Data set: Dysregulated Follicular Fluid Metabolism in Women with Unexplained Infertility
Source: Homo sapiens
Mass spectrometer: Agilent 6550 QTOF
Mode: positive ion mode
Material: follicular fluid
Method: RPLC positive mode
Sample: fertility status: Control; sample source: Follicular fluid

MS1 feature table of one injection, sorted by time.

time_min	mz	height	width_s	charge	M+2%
6.15	665.3687	3.6e3	12	-	-
6.15	275.1561	3.4e3	18	-	-
6.21	257.0026	1.7e4	28	-	-
6.21	629.3930	1.7e4	22	1	-
6.21	140.1050	1.3e4	19	-	-
6.21	409.0758	1.1e4	12	-	-
6.21	407.0777	9.1e3	12	-	-
6.21	643.3723	8.9e3	13	-	-
6.21	348.0651	8.9e3	28	-	-
6.21	433.0546	8.1e3	12	-	-
6.21	118.9605	7.3e3	28	-	-
6.21	414.2662	7.0e3	28	-	-
6.21	309.1978	6.9e3	16	-	-
6.21	130.9771	5.8e3	363	-	-
6.21	149.1057	5.5e3	19	-	-
6.21	523.2697	5.4e3	12	-	-
6.21	417.2442	5.0e3	18	-	-
6.21	197.1503	4.8e3	37	-	-
6.21	283.1875	4.3e3	24	-	-
6.25	446.2920	1.8e4	21	1	-
6.25	274.1399	1.6e4	37	1	-
6.25	362.0810	1.5e4	28	-	-
6.25	475.0061	1.4e4	13	-	-
6.25	124.9800	8.5e3	28	-	-
6.25	372.2614	7.7e3	18	-	-
6.25	225.1920	7.1e3	15	-	-
6.25	136.1105	7.0e3	21	-	-
6.25	210.9615	6.8e3	24	-	-
6.25	293.1049	6.7e3	21	-	-
6.25	265.1032	5.7e3	56	-	-
6.25	513.2331	5.5e3	18	-	-
6.25	340.1110	5.4e3	24	-	-
6.25	527.3623	4.8e3	16	-	-
6.25	307.1870	4.2e3	47	-	-
6.25	503.3132	4.2e3	16	-	-
6.25	183.0211	4.1e3	15	-	-
6.25	441.1367	3.9e3	25	-	-
6.25	262.2335	3.3e3	22	-	-
6.25	414.2977	3.2e3	24	-	-
6.25	217.1197	3.2e3	108	-	-
